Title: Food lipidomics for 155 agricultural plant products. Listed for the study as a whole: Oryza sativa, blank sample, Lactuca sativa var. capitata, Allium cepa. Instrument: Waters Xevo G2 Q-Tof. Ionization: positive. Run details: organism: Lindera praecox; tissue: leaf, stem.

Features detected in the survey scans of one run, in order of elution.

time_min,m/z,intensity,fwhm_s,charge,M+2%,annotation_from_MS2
0.24,328.1534,9.8e4,10,1,-,C19H22NO4+
0.24,330.1692,9.6e4,8,1,-,C19H24NO4+
0.24,265.1543,1.8e4,5,1,-,
0.24,865.1946,1.1e4,5,1,-,
0.24,121.0658,9.3e3,5,1,-,
0.24,146.0822,9.2e3,5,-,-,
0.24,297.1120,8.8e3,5,-,-,
0.24,579.1468,6.5e3,5,-,-,
0.24,577.1335,5.6e3,7,-,-,
0.28,342.1690,1.3e5,7,1,-,
0.28,303.0493,1.1e5,10,1,-,
0.28,340.1538,6.5e4,9,-,-,
0.28,300.1590,6.4e4,7,-,-,
0.28,326.1379,6.4e4,7,1,-,
0.28,286.1432,6.1e4,7,-,-,
0.28,312.1228,5.0e4,7,1,-,C18H18NO4+
0.28,347.1441,3.7e4,7,-,-,
0.28,163.0400,3.1e4,10,-,-,
0.28,291.0862,2.9e4,7,1,70,
0.28,325.0911,2.4e4,9,-,-,
0.28,449.1052,1.5e4,9,1,-,
0.28,284.1279,1.4e4,7,-,-,
0.28,314.1374,1.2e4,7,-,-,
0.28,309.1112,1.1e4,9,-,-,
0.28,509.1756,8.6e3,9,-,-,
0.28,181.0503,6.7e3,9,-,-,
0.28,139.0404,4.9e3,8,-,-,
0.28,138.0930,3.4e3,7,-,-,
0.28,863.1763,3.3e3,7,1,-,
0.28,165.0550,3.2e3,7,-,-,
0.28,272.1273,3.0e3,12,-,-,
0.28,145.0516,2.8e3,7,-,-,
0.28,147.0433,2.1e3,13,-,-,
0.31,266.1173,1.8e5,9,1,-,Anonaine; C17H15NO2 [M+H]+
0.31,280.1321,9.3e4,9,-,-,Remerine; C18H17NO2 [M+H]+
0.31,310.1070,3.6e4,9,-,-,
0.31,287.0544,3.2e4,9,1,-,
0.31,282.1466,7.1e3,9,-,-,
0.31,324.1227,6.6e3,9,-,-,
0.31,668.2847,2.7e3,10,-,-,
0.35,290.2114,7.5e3,11,-,-,
0.35,386.1664,2.9e3,11,-,-,
0.35,235.0971,2.6e3,9,-,-,
0.39,369.1683,1.8e5,9,1,6,eudesmin; C22H26O6 [M+H-H2O]+
0.39,189.0912,6.4e4,11,1,-,C12H13O2+
0.39,399.1792,4.9e4,9,1,-,
0.39,351.1582,2.6e4,9,1,-,
0.39,404.2047,2.6e4,11,1,-,
0.39,417.1896,2.2e4,9,-,-,
0.39,201.0910,2.1e4,11,-,-,
0.39,250.1154,1.5e4,8,1,-,
0.39,298.1199,1.2e4,6,-,-,
0.39,434.2163,1.1e4,8,-,-,
0.39,151.0762,8.5e3,9,-,-,
0.39,387.1794,5.4e3,9,-,-,
0.39,339.1580,5.0e3,9,-,-,
0.39,429.1864,3.9e3,9,-,-,
0.39,355.1533,2.7e3,17,-,-,
0.39,447.2013,2.2e3,11,-,-,
0.42,219.1017,6.2e4,13,1,2,
0.42,231.1018,1.7e4,13,-,-,
0.42,263.0917,1.5e4,13,1,-,
0.42,413.1578,6.2e3,10,-,-,
0.42,237.1864,3.7e3,23,-,-,
0.42,431.1688,2.9e3,10,-,-,
0.42,235.1696,2.8e3,25,1,-,
0.42,448.2021,2.1e3,11,-,-,
0.42,233.1182,2.0e3,15,-,-,
0.46,383.1478,2.4e5,11,1,-,
0.46,279.1224,2.2e5,13,-,-,
0.46,401.1585,1.0e5,15,1,-,
0.46,233.0811,9.6e4,11,1,-,C13H13O4+
0.46,418.1854,4.7e4,11,1,6,
0.46,203.0708,4.4e4,11,1,-,
0.46,173.0602,3.8e4,11,1,-,
0.46,365.1374,1.7e4,11,1,-,
0.46,185.0604,1.7e4,19,1,-,
0.46,215.0710,7.7e3,11,1,-,
0.46,135.0451,7.5e3,11,1,-,
0.46,261.1125,6.8e3,13,-,-,
0.46,181.0864,5.0e3,10,-,-,
0.46,169.0867,4.7e3,13,-,-,
0.46,439.1352,3.3e3,15,1,-,
0.46,313.1063,2.9e3,11,-,-,
0.46,819.3414,2.0e3,9,-,-,
0.49,353.1377,3.0e4,13,1,-,
0.49,335.1270,4.4e3,9,-,-,
0.49,237.1840,3.7e3,23,-,-,
0.49,388.1715,2.3e3,13,-,-,
0.52,219.1746,1.2e4,10,1,-,
0.52,201.1642,8.3e3,10,1,-,
0.52,161.1334,8.2e3,9,1,-,
0.52,163.1482,3.2e3,14,-,-,
0.52,191.1799,2.8e3,10,1,-,
0.56,294.1130,2.0e3,8,-,-,
0.60,367.1182,8.1e3,10,-,-,
0.63,337.1071,2.4e4,10,1,-,
0.63,372.1434,1.3e4,8,-,-,
0.63,269.2011,9.1e3,12,1,-,
0.63,268.1929,3.7e3,14,-,-,
0.63,536.4090,3.6e3,12,-,-,
0.63,267.1862,2.9e3,20,-,-,
0.66,303.1596,1.3e4,12,1,-,
0.66,259.1696,5.3e3,10,-,-,
0.66,225.1973,2.7e3,10,-,-,
0.66,149.1340,2.5e3,10,-,-,
0.66,287.1641,2.1e3,10,-,-,
0.70,205.1959,1.7e4,12,-,-,
0.73,222.2251,3.4e3,10,-,-,
0.76,257.2113,2.5e4,8,1,-,
0.76,513.4133,2.0e4,8,1,-,
0.76,239.2009,1.4e4,12,1,-,
0.86,203.1444,2.0e3,8,-,-,
0.89,203.1796,3.3e5,10,1,2,C15H23+
0.89,163.1487,1.3e5,10,1,1,
0.89,147.1176,2.5e4,9,1,-,
0.89,161.1331,1.9e4,9,1,-,
0.89,133.1022,1.4e4,9,1,-,C10H13+
0.89,107.0867,1.4e4,9,1,-,
0.89,423.3599,1.2e4,9,1,-,
0.89,135.1175,1.1e4,9,1,-,
0.89,405.3504,9.9e3,9,-,-,
0.89,365.3191,9.8e3,9,1,-,
0.89,119.0865,8.4e3,10,1,-,
0.89,175.1488,7.9e3,10,1,-,
0.89,441.3725,5.1e3,9,1,-,
0.89,121.1021,4.1e3,9,1,-,
0.89,109.1024,4.1e3,10,-,-,
0.89,123.1177,3.7e3,10,-,-,
0.89,219.1752,3.7e3,8,-,-,
0.89,177.1640,3.7e3,10,-,-,
0.89,105.0709,2.8e3,9,-,-,
0.89,149.1328,2.2e3,10,-,-,
0.93,452.3125,4.2e3,10,-,-,
0.93,364.2098,4.0e3,11,1,-,
0.96,227.1642,2.5e3,9,-,-,
1.02,529.2196,1.6e4,10,1,7,
1.06,221.1896,1.9e5,9,1,-,C15H25O+
1.06,193.1954,2.7e3,13,1,-,
1.08,477.3914,3.8e4,7,1,7,
1.08,239.2009,3.3e3,7,1,5,
1.14,629.2199,6.9e3,9,1,27,
1.17,599.4057,7.7e3,24,1,-,
1.17,341.1369,4.0e3,6,-,-,
1.17,612.2559,2.3e3,8,1,-,
1.17,277.2133,2.0e3,7,-,-,
1.18,297.1943,2.0e3,5,-,-,
1.21,570.2827,2.2e3,8,-,-,
1.23,203.1791,8.0e4,6,1,-,
1.23,477.3920,3.2e3,5,1,-,
1.23,147.1170,2.4e3,6,1,-,
1.29,149.0235,1.1e4,6,1,-,
1.29,279.1605,3.1e3,6,-,-,
1.29,205.0854,2.5e3,8,-,-,
1.33,568.2663,1.2e4,6,1,-,
1.40,259.1691,5.7e3,6,-,-,
1.41,518.3215,1.5e4,7,1,-,LPC 18:3; C26H48NO7P [M+H]+
1.47,643.2372,4.4e3,6,1,23,
1.47,497.2997,1.9e3,1,-,-,
1.50,149.1330,2.2e3,5,1,-,
1.52,205.1946,1.5e4,5,1,-,
1.52,353.2675,1.2e4,10,1,6,
1.52,532.3448,6.4e3,9,1,5,
1.52,409.2723,4.4e3,5,1,-,
1.52,497.3083,4.3e3,4,1,-,
1.52,318.2994,3.7e3,5,1,-,
1.53,537.3000,2.9e3,11,1,-,
1.53,261.2221,2.0e3,7,-,-,
1.58,607.2517,1.1e4,5,1,9,
1.62,613.2596,2.0e3,4,1,-,
1.63,583.4115,5.8e3,12,1,-,
1.64,612.2563,4.1e3,5,-,-,
1.72,520.3367,2.0e4,6,1,6,LPC 18:2; C26H50NO7P [M+H]+
1.75,205.1952,6.6e3,9,1,-,
1.80,568.2665,1.9e4,5,1,8,C29H33F3N7O2+
1.82,303.1948,4.1e4,5,1,3,
1.82,317.2110,1.1e4,6,1,-,
1.82,504.3224,9.0e3,4,1,-,
1.82,487.2956,4.5e3,6,-,-,
1.82,275.1651,4.1e3,5,-,-,
1.82,545.3463,2.9e3,3,-,-,
1.84,151.0401,4.0e3,5,-,-,
1.89,615.2419,7.2e4,5,1,25,
1.89,614.2347,2.5e4,5,-,-,
1.89,1229.4807,1.2e4,4,1,52,
1.89,1228.4760,6.6e3,5,-,-,
1.91,205.1956,5.9e3,5,1,-,
1.91,1110.5771,2.8e3,5,1,42,
1.93,496.3377,4.4e4,6,1,6,LPC 16:0; C24H50NO7P [M+H]+
1.93,629.2206,2.1e3,6,-,-,
1.93,630.2269,2.1e3,6,1,15,
1.96,415.1751,4.2e3,4,1,-,
1.97,607.3560,1.0e4,4,1,-,
1.97,568.2689,5.4e3,5,1,7,
1.97,221.1905,2.2e3,4,-,-,
1.97,333.2400,2.0e3,4,1,-,
1.97,203.1795,2.3e3,4,1,-,
1.99,353.2678,8.4e3,7,1,5,
1.99,261.2238,2.7e3,6,-,-,
2.00,393.2791,3.6e3,3,-,-,
